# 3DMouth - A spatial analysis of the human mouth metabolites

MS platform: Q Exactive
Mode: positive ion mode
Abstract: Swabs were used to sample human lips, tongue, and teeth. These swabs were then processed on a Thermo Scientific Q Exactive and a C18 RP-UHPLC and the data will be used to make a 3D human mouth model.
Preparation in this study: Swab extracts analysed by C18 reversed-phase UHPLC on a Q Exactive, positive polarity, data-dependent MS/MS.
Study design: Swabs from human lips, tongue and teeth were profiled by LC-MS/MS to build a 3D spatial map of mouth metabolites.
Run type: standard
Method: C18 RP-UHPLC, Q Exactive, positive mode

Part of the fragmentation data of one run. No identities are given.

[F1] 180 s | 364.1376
87.0453 / 83, 111.0456 / 48, 155.0717 / 67, 173.0836 / 44, 188.0813 / 127, 260.1623 / 36, 307.0539 / 43, 347.1166 / 138, 364.1383 / 999

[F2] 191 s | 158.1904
90.9482 / 150, 97.0081 / 296, 106.9923 / 303, 125.0027 / 698, 125.9611 / 152, 128.9509 / 522, 135.9454 / 315, 146.9613 / 454, 153.9559 / 219, 158.1903 / 999

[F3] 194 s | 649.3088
111.0452 / 78, 155.0703 / 999, 156.0747 / 63, 173.0826 / 201, 217.1098 / 105, 291.6807 / 55, 363.2730 / 58, 412.7585 / 52, 472.9090 / 57, 649.3135 / 110

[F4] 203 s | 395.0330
222.0231 / 17, 349.0314 / 26, 352.0188 / 24, 367.0382 / 543, 368.0472 / 89, 369.0360 / 20, 370.0243 / 148, 385.0485 / 999, 386.0500 / 155, 387.0472 / 44

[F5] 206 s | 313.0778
92.0499 / 155, 108.0447 / 393, 109.0480 / 147, 156.0113 / 255, 156.0768 / 999, 157.0148 / 244, 157.0806 / 392, 158.0067 / 384, 246.1063 / 145, 313.0777 / 971

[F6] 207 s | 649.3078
85.0822 / 47, 111.0452 / 94, 125.1300 / 51, 140.0702 / 47, 155.0701 / 999, 173.0833 / 328, 217.1076 / 343, 258.8026 / 54, 433.2134 / 53, 649.3171 / 65

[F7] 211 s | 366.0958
90.9773 / 118, 140.0701 / 51, 155.0718 / 90, 173.0838 / 51, 217.1101 / 94, 366.0942 / 999

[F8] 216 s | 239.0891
84.9609 / 260, 89.0602 / 647, 90.0642 / 68, 133.0861 / 389, 187.8257 / 68, 194.9459 / 100, 195.1246 / 118, 218.9312 / 75, 239.0928 / 999

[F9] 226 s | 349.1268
90.9777 / 69, 114.0928 / 157, 155.0723 / 138, 173.0574 / 34, 173.0705 / 111, 173.0834 / 50, 250.9399 / 39, 304.1213 / 40, 349.1266 / 999

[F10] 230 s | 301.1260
155.0714 / 25, 172.8829 / 19, 184.9579 / 18, 194.9408 / 120, 198.9802 / 18, 199.0880 / 20, 212.9535 / 27, 217.9592 / 31, 256.2281 / 47, 301.1256 / 999

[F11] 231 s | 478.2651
155.0701 / 807, 156.0751 / 109, 173.0826 / 203, 192.9353 / 58, 217.1087 / 107, 328.1270 / 60, 389.1854 / 119, 433.2072 / 999, 434.2150 / 222, 478.2641 / 559

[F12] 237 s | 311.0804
108.0450 / 174, 156.0114 / 290, 156.0789 / 526, 212.0742 / 174, 240.1017 / 366, 266.0810 / 260, 284.0914 / 999, 285.1005 / 111, 288.9317 / 57, 311.0800 / 564

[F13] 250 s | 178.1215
88.0230 / 20, 91.0547 / 156, 119.0493 / 470, 120.0527 / 53, 121.0664 / 23, 132.1030 / 8, 155.9749 / 29, 172.9550 / 27, 174.9847 / 43, 178.1225 / 999

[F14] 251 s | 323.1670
89.0611 / 53, 111.0444 / 277, 129.0547 / 90, 155.0702 / 442, 173.0809 / 592, 174.0868 / 52, 199.0964 / 86, 217.1069 / 999, 218.1111 / 111, 261.1371 / 53

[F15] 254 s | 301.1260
100.0738 / 17, 135.0664 / 20, 155.0718 / 33, 186.2234 / 32, 235.0601 / 20, 244.2067 / 18, 256.2301 / 19, 301.1254 / 999

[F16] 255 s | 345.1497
111.0453 / 21, 155.0703 / 110, 173.0837 / 68, 217.1084 / 17, 232.9306 / 53, 250.9412 / 51, 263.9615 / 18, 345.1520 / 999

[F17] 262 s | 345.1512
84.9606 / 16, 111.0452 / 15, 155.0709 / 119, 173.0831 / 80, 217.1093 / 21, 232.9305 / 33, 250.9411 / 53, 345.1519 / 999

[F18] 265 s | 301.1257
84.9612 / 18, 155.0721 / 65, 274.0742 / 16, 301.1256 / 999

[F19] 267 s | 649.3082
111.0456 / 177, 145.9343 / 50, 155.0702 / 999, 156.0756 / 64, 173.0833 / 196, 211.8722 / 55, 217.1105 / 493, 387.9686 / 50, 516.1155 / 46, 649.3173 / 74

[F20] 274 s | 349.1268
90.9781 / 249, 111.0451 / 49, 114.0931 / 152, 155.0722 / 240, 173.0697 / 51, 173.0832 / 86, 217.1098 / 153, 250.9410 / 46, 278.8650 / 49, 349.1269 / 999

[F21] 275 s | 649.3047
83.0504 / 65, 104.1025 / 41, 111.0459 / 67, 155.0701 / 999, 173.0837 / 265, 217.1077 / 302, 254.7127 / 43, 394.7350 / 49, 527.0414 / 46, 649.3145 / 100

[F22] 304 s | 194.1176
89.0613 / 34, 107.0509 / 54, 109.1030 / 8, 109.9602 / 15, 133.0877 / 8, 135.0461 / 545, 136.0493 / 54, 166.0878 / 17, 170.9751 / 9, 194.1208 / 999

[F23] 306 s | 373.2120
126.0215 / 14, 130.0537 / 15, 268.0691 / 55, 268.0964 / 999, 269.1003 / 252, 286.1073 / 696, 287.1153 / 150, 314.1378 / 160, 315.1468 / 30, 327.9369 / 15

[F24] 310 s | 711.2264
316.0858 / 171, 334.0961 / 74, 346.1024 / 32, 360.0748 / 36, 370.0592 / 61, 398.0168 / 32, 398.0906 / 999, 399.0940 / 225, 416.1011 / 405, 417.1041 / 100

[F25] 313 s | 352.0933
268.0967 / 408, 286.1082 / 130, 305.0806 / 123, 314.0855 / 183, 316.0852 / 168, 319.0963 / 282, 328.1014 / 250, 333.1118 / 999, 334.0998 / 151, 342.1169 / 682

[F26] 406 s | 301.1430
81.0712 / 872, 83.0868 / 734, 95.0867 / 999, 109.1022 / 847, 123.1182 / 811, 155.0714 / 924, 187.2271 / 649, 189.1151 / 761, 253.0777 / 630, 297.0673 / 604

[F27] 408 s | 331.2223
83.0866 / 48, 91.0557 / 37, 95.0868 / 60, 97.1021 / 51, 109.1021 / 31, 149.0604 / 29, 240.2704 / 41, 244.1088 / 29, 322.2643 / 29, 331.2239 / 999

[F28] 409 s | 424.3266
83.0869 / 46, 85.1027 / 257, 89.0613 / 999, 90.0648 / 52, 133.0879 / 590, 177.1149 / 120, 229.2205 / 67, 239.1532 / 318, 379.3057 / 333, 380.3085 / 95

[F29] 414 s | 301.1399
81.0307 / 349, 81.0710 / 449, 82.0743 / 389, 83.0868 / 999, 95.0868 / 902, 96.0900 / 422, 109.1022 / 570, 133.1026 / 461, 155.0720 / 441, 173.1348 / 507

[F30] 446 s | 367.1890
116.9721 / 404, 173.0106 / 623, 174.9923 / 820, 177.0080 / 544, 189.0057 / 713, 303.1464 / 999, 305.1420 / 355, 321.1569 / 958, 323.1585 / 310, 339.1675 / 399

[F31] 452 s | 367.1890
116.9722 / 461, 173.0107 / 642, 174.9924 / 738, 177.0081 / 514, 189.0057 / 741, 303.1468 / 999, 305.1420 / 339, 321.1569 / 951, 323.1525 / 363, 339.1679 / 414

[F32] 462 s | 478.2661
83.8667 / 60, 155.0701 / 999, 156.0755 / 72, 173.0826 / 224, 200.2387 / 81, 217.1098 / 228, 323.0990 / 64, 389.1868 / 77, 433.2068 / 746, 478.2680 / 98

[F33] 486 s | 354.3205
79.0223 / 149, 93.0381 / 198, 95.0164 / 307, 131.0890 / 171, 218.8684 / 181, 308.8996 / 999, 309.9001 / 270, 313.2974 / 139, 331.3086 / 152, 331.9212 / 157

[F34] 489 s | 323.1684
111.0443 / 290, 129.0547 / 99, 155.0702 / 483, 156.0758 / 51, 173.0808 / 623, 174.0842 / 71, 199.0964 / 102, 217.1069 / 999, 218.1104 / 142, 261.1334 / 76

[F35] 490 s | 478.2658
111.0456 / 86, 155.0704 / 999, 156.0747 / 106, 173.0830 / 260, 200.2398 / 66, 217.1102 / 122, 284.7722 / 60, 433.2059 / 746, 437.9937 / 71, 478.2697 / 116

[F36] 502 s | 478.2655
98.9854 / 66, 155.0703 / 999, 173.0833 / 245, 199.0970 / 76, 217.1094 / 111, 389.1839 / 64, 411.1679 / 127, 433.2052 / 711, 453.1278 / 64, 478.2708 / 94

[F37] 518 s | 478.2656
98.9846 / 843, 155.0702 / 999, 156.0749 / 90, 173.0830 / 282, 200.2395 / 92, 217.1090 / 109, 389.1852 / 118, 433.2071 / 941, 434.2134 / 115, 478.2694 / 149

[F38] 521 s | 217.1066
83.0497 / 171, 89.0602 / 91, 101.0601 / 124, 111.0444 / 607, 129.0548 / 223, 155.0703 / 999, 156.0738 / 97, 172.1332 / 210, 173.0809 / 784, 217.1065 / 718

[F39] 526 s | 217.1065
83.0498 / 140, 101.0612 / 121, 111.0444 / 499, 129.0548 / 225, 155.0703 / 999, 156.0736 / 105, 172.1332 / 212, 173.0808 / 701, 174.0844 / 90, 217.1064 / 741

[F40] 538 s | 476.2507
90.9772 / 287, 111.0451 / 27, 155.0701 / 371, 173.0831 / 72, 200.2372 / 999, 201.2406 / 174, 217.1087 / 38, 389.1864 / 71, 433.2059 / 338, 434.2184 / 63

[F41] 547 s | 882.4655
87.0454 / 37, 89.0612 / 112, 91.0584 / 43, 95.0170 / 80, 103.0757 / 999, 133.0867 / 54, 147.0484 / 42, 147.1034 / 224, 225.0452 / 37, 299.0663 / 87

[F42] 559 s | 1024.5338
87.0454 / 24, 89.0610 / 92, 91.0584 / 30, 95.0174 / 72, 103.0757 / 999, 147.0481 / 45, 147.1014 / 212, 225.0460 / 33, 299.0659 / 61, 969.4967 / 23

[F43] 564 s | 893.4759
89.0603 / 115, 91.0587 / 69, 95.0174 / 73, 103.0758 / 999, 104.0797 / 29, 133.0878 / 69, 147.0481 / 43, 147.1015 / 206, 225.0466 / 91, 299.0644 / 29

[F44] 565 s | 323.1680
111.0445 / 250, 129.0547 / 100, 155.0703 / 455, 173.0809 / 570, 174.0867 / 55, 184.8891 / 95, 199.0966 / 72, 217.1069 / 999, 218.1105 / 140, 261.1335 / 86

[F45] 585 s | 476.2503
83.0502 / 33, 98.9846 / 309, 111.0457 / 74, 155.0702 / 511, 173.0814 / 152, 200.2372 / 999, 201.2408 / 194, 217.1081 / 119, 433.2070 / 380, 434.2179 / 86

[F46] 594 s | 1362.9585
103.0757 / 999, 147.1031 / 202, 225.0471 / 55, 276.7673 / 51, 468.0880 / 60, 584.7212 / 60, 605.9976 / 52, 680.7280 / 52, 1255.8998 / 63, 1362.9601 / 655

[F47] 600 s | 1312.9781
81.0705 / 39, 83.0861 / 35, 89.0602 / 45, 95.0860 / 44, 103.0757 / 105, 109.1016 / 29, 133.0876 / 26, 309.2786 / 999, 310.2820 / 189, 353.3035 / 31

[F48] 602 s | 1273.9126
89.0607 / 50, 91.0583 / 28, 103.0758 / 702, 147.0481 / 38, 147.1036 / 125, 225.0466 / 31, 309.2831 / 39, 310.2859 / 56, 694.0695 / 33, 1273.9092 / 999

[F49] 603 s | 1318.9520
89.0610 / 179, 103.0758 / 999, 147.1037 / 214, 580.7852 / 55, 742.9454 / 51, 745.8210 / 56, 881.8969 / 62, 938.4631 / 49, 1174.2451 / 52, 1318.9441 / 570

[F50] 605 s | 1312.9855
81.0711 / 33, 83.0862 / 39, 89.0602 / 48, 95.0861 / 39, 97.1027 / 29, 103.0769 / 157, 147.1018 / 38, 309.2785 / 999, 310.2820 / 171, 353.3106 / 28

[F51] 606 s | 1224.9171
81.0704 / 43, 83.0861 / 37, 89.0603 / 36, 95.0860 / 44, 97.1017 / 31, 103.0757 / 106, 109.1015 / 32, 147.1035 / 24, 309.2785 / 999, 310.2818 / 205

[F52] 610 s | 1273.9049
89.0610 / 66, 95.0171 / 66, 103.0758 / 999, 104.0803 / 58, 147.0487 / 44, 147.1035 / 241, 227.0253 / 41, 309.2842 / 41, 338.2661 / 44, 1273.9078 / 969

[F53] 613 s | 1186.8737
89.0611 / 100, 95.0170 / 36, 103.0758 / 896, 133.0871 / 38, 147.1034 / 177, 169.0369 / 26, 225.0456 / 29, 568.5445 / 27, 743.7250 / 29, 1186.8596 / 999

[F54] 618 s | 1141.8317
89.0613 / 81, 95.0167 / 44, 103.0757 / 681, 117.0923 / 29, 133.0876 / 23, 147.1016 / 126, 225.0447 / 29, 310.2860 / 23, 859.5961 / 24, 1141.8308 / 999

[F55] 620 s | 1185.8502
87.0449 / 26, 89.0605 / 91, 95.0166 / 45, 103.0758 / 742, 104.0798 / 41, 133.0867 / 73, 147.0480 / 36, 147.1018 / 150, 948.9894 / 22, 1185.8577 / 999

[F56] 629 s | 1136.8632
81.0713 / 38, 83.0860 / 41, 89.0601 / 34, 95.0860 / 45, 97.1027 / 30, 103.0757 / 151, 109.1015 / 23, 147.1033 / 25, 309.2784 / 999, 310.2817 / 201

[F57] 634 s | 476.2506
111.0457 / 69, 130.1604 / 28, 155.0703 / 496, 173.0811 / 119, 200.2372 / 999, 201.2407 / 230, 217.1107 / 100, 389.1890 / 74, 433.2068 / 397, 434.2175 / 98

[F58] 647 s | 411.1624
90.9781 / 48, 107.9681 / 18, 140.0698 / 10, 184.8898 / 11, 200.2391 / 12, 301.1465 / 43, 343.2278 / 62, 344.2319 / 12, 345.1566 / 11, 411.1619 / 999

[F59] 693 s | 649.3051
111.0451 / 66, 155.0701 / 999, 156.0753 / 80, 165.9752 / 58, 173.0825 / 201, 217.1101 / 286, 230.8898 / 52, 256.9791 / 59, 286.9594 / 59, 351.3245 / 63

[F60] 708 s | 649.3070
155.0702 / 999, 156.0764 / 62, 173.0832 / 241, 217.1104 / 292, 246.1545 / 67, 376.9875 / 63, 379.6595 / 64

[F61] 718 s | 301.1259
84.9609 / 40, 155.0719 / 46, 198.0167 / 33, 206.8904 / 43, 224.9002 / 91, 251.8894 / 145, 254.8514 / 42, 269.8581 / 36, 278.8767 / 47, 301.1255 / 999
